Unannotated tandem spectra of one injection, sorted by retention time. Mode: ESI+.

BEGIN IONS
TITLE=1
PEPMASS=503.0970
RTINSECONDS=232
203.118 193
245.164 209
288.142 268
327.244 161
344.201 399
359.220 231
427.183 319
440.292 288
441.295 187
456.283 184
460.251 229
468.289 347
474.296 999
475.299 257
END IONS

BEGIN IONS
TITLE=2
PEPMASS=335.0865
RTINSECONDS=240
139.040 175
147.117 164
150.039 178
150.103 149
175.111 213
213.853 158
214.034 178
275.193 196
294.144 152
295.196 187
303.141 169
304.244 161
317.077 187
333.203 999
END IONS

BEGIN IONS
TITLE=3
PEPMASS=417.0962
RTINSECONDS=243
119.086 731
133.072 448
135.081 598
187.066 629
279.930 527
335.227 865
339.201 669
340.191 574
355.221 480
357.199 629
413.785 464
414.258 598
415.206 999
415.242 818
END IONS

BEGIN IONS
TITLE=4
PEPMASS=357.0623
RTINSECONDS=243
107.051 383
147.118 510
150.093 999
165.123 723
180.064 404
250.110 390
252.163 376
253.077 390
279.154 936
279.178 581
295.218 503
304.125 390
355.188 546
355.215 397
END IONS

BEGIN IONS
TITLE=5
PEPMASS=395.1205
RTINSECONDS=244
123.083 134
178.080 140
182.059 137
215.180 170
241.109 140
241.150 134
266.154 176
281.191 143
281.938 178
283.058 151
285.141 154
392.244 165
393.168 145
393.260 999
END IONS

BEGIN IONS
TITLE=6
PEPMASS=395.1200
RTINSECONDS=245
154.091 101
164.128 115
168.085 85
195.135 88
221.119 133
253.125 101
265.187 86
311.176 93
353.134 119
358.073 88
374.186 91
392.248 159
393.208 124
393.261 999
END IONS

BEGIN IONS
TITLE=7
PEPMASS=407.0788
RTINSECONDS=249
151.077 826
219.139 520
237.144 768
250.151 586
265.109 652
278.063 537
293.167 941
331.188 958
332.187 528
333.195 603
345.210 586
361.198 999
404.239 759
405.223 982
END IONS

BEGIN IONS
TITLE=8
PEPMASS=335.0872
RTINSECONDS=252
149.097 337
179.963 226
194.197 168
197.125 273
197.967 168
207.135 192
230.165 168
248.056 200
255.170 177
257.975 311
273.204 163
275.206 380
277.219 171
333.202 999
END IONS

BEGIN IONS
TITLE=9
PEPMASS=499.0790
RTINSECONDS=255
357.204 190
358.207 177
368.183 223
386.197 787
387.196 331
413.242 177
416.207 177
438.274 216
454.272 244
466.266 251
472.279 999
473.283 324
474.300 510
496.334 210
END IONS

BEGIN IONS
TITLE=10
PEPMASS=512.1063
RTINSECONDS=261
144.086 500
147.037 562
158.096 500
213.112 541
222.124 531
291.172 520
327.214 500
344.191 801
354.204 520
356.160 999
376.224 583
399.230 926
400.208 728
466.933 531
END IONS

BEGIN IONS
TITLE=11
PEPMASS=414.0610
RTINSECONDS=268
133.064 189
164.109 115
177.131 66
186.091 445
223.132 999
224.134 218
232.095 104
281.138 133
283.145 98
305.164 65
333.172 65
337.181 66
345.661 84
403.728 71
END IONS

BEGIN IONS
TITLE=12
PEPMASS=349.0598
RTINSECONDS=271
135.121 350
164.108 439
171.001 318
171.099 356
172.940 299
183.116 286
226.110 293
230.120 331
259.171 356
273.184 528
291.220 305
311.935 318
324.147 286
347.220 999
END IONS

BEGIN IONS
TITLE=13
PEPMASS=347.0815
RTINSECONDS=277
134.107 309
159.006 402
221.836 352
257.019 323
259.061 367
260.974 402
274.147 381
307.163 374
307.260 359
316.121 316
327.236 323
339.209 352
344.241 359
345.207 999
END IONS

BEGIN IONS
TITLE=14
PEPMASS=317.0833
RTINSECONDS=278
100.087 186
107.063 139
121.072 136
162.974 260
164.116 220
181.126 174
215.039 139
227.135 127
237.149 253
240.988 327
259.001 177
280.140 143
299.198 999
315.227 361
END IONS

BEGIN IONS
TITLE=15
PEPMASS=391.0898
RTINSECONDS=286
133.061 131
164.109 393
207.115 138
259.853 147
315.167 227
315.199 186
317.207 659
331.136 367
331.189 168
346.235 441
351.203 184
373.252 152
374.232 234
389.230 999
END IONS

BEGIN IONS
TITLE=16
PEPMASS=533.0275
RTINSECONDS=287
135.121 500
166.087 999
168.088 517
248.084 586
249.107 517
267.147 586
317.199 586
327.217 508
353.277 551
382.244 500
435.224 577
502.326 551
530.315 586
531.296 500
END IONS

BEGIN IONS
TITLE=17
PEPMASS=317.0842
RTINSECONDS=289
162.972 34
223.175 30
240.989 30
241.165 27
277.214 34
299.199 999
300.202 219
301.205 28
315.165 48
END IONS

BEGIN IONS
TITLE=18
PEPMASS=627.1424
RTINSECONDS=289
142.050 79
315.163 999
316.167 200
333.173 717
334.178 136
351.177 160
352.185 125
369.681 81
461.329 100
544.273 81
552.236 79
584.385 82
591.364 89
609.383 348
END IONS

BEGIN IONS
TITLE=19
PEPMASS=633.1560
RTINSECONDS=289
145.103 88
170.075 90
193.017 106
251.156 114
290.181 94
323.928 118
339.190 999
340.195 233
349.158 100
378.201 100
435.050 102
453.752 112
516.763 96
611.391 98
END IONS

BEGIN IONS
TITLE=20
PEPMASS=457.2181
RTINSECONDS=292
155.088 805
174.033 860
179.051 749
220.094 929
259.093 818
323.119 694
332.175 694
333.176 999
345.172 777
365.670 708
370.699 957
378.257 971
438.310 708
455.308 708
END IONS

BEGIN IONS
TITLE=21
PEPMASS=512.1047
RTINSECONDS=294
151.016 422
152.876 415
186.090 486
188.130 389
202.068 792
344.204 610
347.180 519
381.266 402
400.207 447
412.224 999
429.266 389
481.250 616
509.286 532
510.347 396
END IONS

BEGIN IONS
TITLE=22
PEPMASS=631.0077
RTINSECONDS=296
171.115 392
190.108 400
223.133 415
231.141 369
238.159 415
318.216 469
345.161 415
347.235 376
467.096 453
493.661 384
508.254 615
509.253 999
534.272 369
629.235 430
END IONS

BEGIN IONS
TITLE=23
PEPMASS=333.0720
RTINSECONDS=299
105.073 44
135.082 46
163.150 31
205.121 95
245.152 57
246.160 999
247.163 169
257.196 35
275.203 98
278.144 61
301.183 37
315.192 40
317.245 34
331.186 88
END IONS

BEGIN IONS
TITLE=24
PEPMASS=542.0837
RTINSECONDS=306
173.099 745
209.092 677
265.070 779
285.149 779
312.927 898
335.152 677
337.265 728
365.145 779
385.754 847
415.293 915
417.755 932
523.310 881
532.305 677
540.357 999
END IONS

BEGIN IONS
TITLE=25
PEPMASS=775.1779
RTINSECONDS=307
523.317 999
523.818 532
524.320 195
524.820 56
525.315 48
525.815 21
END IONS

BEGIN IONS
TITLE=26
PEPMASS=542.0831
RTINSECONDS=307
133.102 625
164.018 600
181.124 999
238.226 525
272.134 812
382.166 562
417.746 800
426.217 625
460.748 574
469.322 650
498.995 525
502.227 600
516.804 549
525.436 549
END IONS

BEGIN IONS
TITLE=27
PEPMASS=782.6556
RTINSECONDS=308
164.108 134
346.237 113
440.241 193
440.742 196
441.237 204
441.741 132
527.315 126
530.801 363
531.305 999
531.804 763
532.302 257
532.809 354
533.300 225
558.259 156
END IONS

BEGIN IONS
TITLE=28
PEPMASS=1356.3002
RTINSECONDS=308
526.324 999
527.328 245
532.271 268
542.289 343
560.298 162
561.305 136
612.328 119
652.359 154
834.492 166
835.501 121
852.502 574
853.505 396
854.503 149
858.517 250
END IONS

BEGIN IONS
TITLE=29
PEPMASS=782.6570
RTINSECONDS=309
164.107 80
424.718 87
440.237 266
440.734 111
527.321 169
530.800 344
531.303 999
531.804 672
532.306 328
532.806 194
533.298 84
534.796 94
535.806 82
558.259 79
END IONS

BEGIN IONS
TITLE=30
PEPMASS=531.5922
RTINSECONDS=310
161.060 26
164.108 58
165.115 20
344.193 22
345.205 24
398.217 25
402.716 27
527.329 41
528.330 999
529.332 317
END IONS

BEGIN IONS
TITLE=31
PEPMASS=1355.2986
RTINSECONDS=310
526.324 999
527.325 211
532.265 419
542.291 377
560.300 313
572.300 285
652.362 329
754.430 318
794.459 151
834.492 267
852.500 943
853.505 467
854.509 193
858.519 383
END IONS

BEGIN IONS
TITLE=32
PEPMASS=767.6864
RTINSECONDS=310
123.086 58
164.109 203
319.680 59
333.218 57
363.660 57
424.267 124
426.254 86
435.258 50
515.325 999
515.827 639
516.329 462
516.826 234
517.324 148
528.298 63
END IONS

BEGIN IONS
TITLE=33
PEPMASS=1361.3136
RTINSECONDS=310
526.325 999
527.327 317
528.333 89
542.287 48
543.296 44
548.306 57
560.297 52
572.292 40
835.484 44
852.504 64
853.514 119
854.505 86
858.520 308
859.522 133
END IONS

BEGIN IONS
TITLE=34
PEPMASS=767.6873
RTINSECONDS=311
121.065 108
322.215 122
333.197 111
375.236 90
424.263 238
425.259 196
425.760 137
515.326 920
515.392 98
515.827 785
516.323 999
516.819 586
517.325 162
526.330 116
END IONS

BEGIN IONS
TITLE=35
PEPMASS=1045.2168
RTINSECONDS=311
526.322 52
538.323 40
542.299 999
543.300 308
544.300 140
545.299 21
END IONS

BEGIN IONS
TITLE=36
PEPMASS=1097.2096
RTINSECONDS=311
407.175 27
526.324 999
527.327 294
528.333 54
542.285 34
543.294 31
544.293 28
548.305 70
588.300 41
589.292 68
594.310 221
595.248 28
595.312 67
596.320 32
END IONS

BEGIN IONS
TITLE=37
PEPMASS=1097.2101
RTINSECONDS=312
406.165 41
407.165 38
526.325 999
527.328 316
528.334 66
542.290 43
543.284 31
548.304 50
588.292 54
589.295 131
590.301 61
594.312 279
595.256 37
595.316 96
END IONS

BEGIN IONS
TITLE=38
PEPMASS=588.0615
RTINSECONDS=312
179.059 294
198.205 300
210.040 311
266.111 405
285.101 311
335.120 494
360.154 999
378.167 416
406.164 782
416.178 932
434.195 466
542.292 294
560.296 350
586.418 305
END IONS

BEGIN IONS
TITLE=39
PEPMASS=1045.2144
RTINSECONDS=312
523.317 25
526.324 104
527.335 41
538.324 58
539.329 21
542.299 999
543.302 314
543.374 25
544.298 164
544.371 21
545.299 31
546.313 21
548.305 33
560.298 43
END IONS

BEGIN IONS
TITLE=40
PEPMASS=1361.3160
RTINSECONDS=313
526.327 999
527.329 268
528.329 53
548.304 47
572.302 72
574.296 45
652.364 45
653.365 82
754.428 57
852.511 71
853.507 70
858.525 277
859.514 111
860.517 52
END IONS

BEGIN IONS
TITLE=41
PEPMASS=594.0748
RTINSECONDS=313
164.108 112
165.111 60
346.240 73
364.165 65
366.178 69
374.237 61
410.164 59
526.324 999
526.440 61
527.327 600
528.330 126
548.301 120
574.292 68
580.332 63
END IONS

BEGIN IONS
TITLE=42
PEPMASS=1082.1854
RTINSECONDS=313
422.196 38
523.318 34
526.324 999
527.328 347
528.335 86
530.796 35
542.284 80
548.320 40
549.280 34
578.266 167
579.261 76
582.832 41
584.285 78
826.962 34
END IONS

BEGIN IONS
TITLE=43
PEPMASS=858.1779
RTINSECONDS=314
322.211 60
360.169 60
361.163 61
503.151 74
523.816 92
526.253 79
526.324 999
527.328 587
528.329 119
548.305 117
549.318 55
573.296 60
754.417 56
761.430 56
END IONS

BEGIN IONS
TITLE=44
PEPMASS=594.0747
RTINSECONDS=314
128.112 55
140.159 59
147.116 51
165.080 51
182.113 66
192.942 55
282.139 56
361.197 62
440.246 51
526.324 999
527.329 602
528.331 138
549.313 97
590.404 70
END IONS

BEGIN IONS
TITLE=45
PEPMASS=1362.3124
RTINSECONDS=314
500.249 68
526.325 999
527.327 470
528.325 61
548.306 83
572.296 60
755.442 69
854.494 88
857.457 67
858.519 318
859.513 213
860.491 123
861.532 59
865.427 63
END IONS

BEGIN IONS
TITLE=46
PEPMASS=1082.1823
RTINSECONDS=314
454.770 58
523.337 60
523.815 50
526.325 999
527.327 475
528.327 68
558.253 51
560.292 61
577.256 74
578.262 140
579.273 56
580.254 62
584.283 85
585.294 49
END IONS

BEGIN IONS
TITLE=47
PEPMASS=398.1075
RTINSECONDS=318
105.073 666
171.118 705
180.081 628
181.014 718
196.056 679
231.084 615
281.154 628
319.161 781
341.206 730
365.254 795
375.720 666
376.709 756
395.271 999
396.279 641
END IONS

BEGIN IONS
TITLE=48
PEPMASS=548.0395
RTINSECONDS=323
114.062 458
135.044 999
166.089 408
173.128 441
206.202 408
298.219 699
300.123 416
318.163 416
349.177 441
385.250 491
392.767 408
398.229 541
465.189 424
545.369 408
END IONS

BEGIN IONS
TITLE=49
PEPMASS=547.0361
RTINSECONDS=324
125.076 319
135.046 434
170.094 346
221.078 291
233.089 461
248.090 505
270.077 494
321.190 291
511.277 999
512.277 351
526.773 297
544.297 829
544.369 384
545.300 779
END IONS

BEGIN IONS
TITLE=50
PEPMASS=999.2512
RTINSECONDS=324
188.048 77
273.192 62
332.222 62
478.542 63
496.315 999
497.318 252
523.329 78
526.325 639
527.327 334
528.334 132
528.638 71
588.274 81
598.205 68
628.275 65
END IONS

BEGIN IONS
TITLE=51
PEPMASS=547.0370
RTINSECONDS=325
135.043 814
153.050 601
154.064 533
175.040 659
182.095 553
193.003 708
261.029 591
358.237 776
360.211 553
369.276 650
383.175 553
402.202 514
430.761 514
511.267 999
END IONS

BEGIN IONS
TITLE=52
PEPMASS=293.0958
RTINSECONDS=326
107.088 165
119.087 209
121.068 999
125.092 134
154.059 235
160.136 217
214.108 145
219.171 139
272.147 470
275.198 612
281.154 527
283.159 150
290.161 470
291.194 225
END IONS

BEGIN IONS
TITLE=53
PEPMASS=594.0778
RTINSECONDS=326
121.074 85
179.110 85
211.103 93
255.118 107
258.118 90
320.143 88
356.102 83
376.192 87
515.923 85
522.271 127
526.323 999
527.326 253
575.405 95
591.380 97
END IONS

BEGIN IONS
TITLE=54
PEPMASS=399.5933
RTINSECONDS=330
121.065 608
169.067 169
240.100 143
281.154 282
290.161 365
296.129 278
319.219 354
320.229 174
347.233 130
383.738 999
383.833 135
384.240 647
384.743 143
385.728 154
END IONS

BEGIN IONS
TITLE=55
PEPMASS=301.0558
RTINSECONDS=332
66.075 579
145.100 629
159.116 559
167.037 599
173.132 999
189.087 889
195.085 659
207.152 589
212.114 679
237.165 699
253.192 549
273.146 589
291.159 599
299.198 919
END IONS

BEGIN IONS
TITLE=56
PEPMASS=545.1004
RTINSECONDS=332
121.072 28
234.074 46
279.194 999
293.210 202
334.233 26
402.286 27
406.757 33
410.756 22
418.297 28
422.231 36
432.271 60
527.303 25
542.299 71
543.303 66
END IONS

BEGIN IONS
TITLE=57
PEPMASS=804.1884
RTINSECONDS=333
263.130 26
295.159 506
296.162 70
301.176 82
313.169 273
314.174 56
331.179 31
526.326 999
527.328 261
528.328 88
548.305 49
551.362 579
552.364 125
553.366 36
END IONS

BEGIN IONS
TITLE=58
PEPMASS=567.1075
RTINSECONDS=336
193.031 192
201.041 237
227.051 165
233.096 188
242.280 165
278.100 210
279.103 999
279.188 438
294.206 167
297.117 251
311.131 253
329.136 244
535.307 359
565.345 179
END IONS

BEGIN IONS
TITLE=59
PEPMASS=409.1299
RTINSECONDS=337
156.044 432
162.052 267
166.077 238
249.149 350
281.139 321
289.132 382
295.167 251
333.213 247
336.736 230
373.230 312
386.228 247
393.225 230
407.237 419
407.278 999
END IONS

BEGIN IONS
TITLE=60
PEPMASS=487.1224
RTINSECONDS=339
132.084 227
149.081 180
164.108 999
165.113 220
230.098 174
346.234 284
360.212 163
373.161 152
374.232 772
375.237 387
409.189 176
437.267 246
456.293 167
468.289 183
END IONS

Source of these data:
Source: Cyanobacteria
Acquired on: maXis
Preparation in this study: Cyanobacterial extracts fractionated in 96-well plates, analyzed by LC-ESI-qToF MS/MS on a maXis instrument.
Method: LC-ESI-qToF MS/MS, maXis
Dataset: Cyanobacteria
Repository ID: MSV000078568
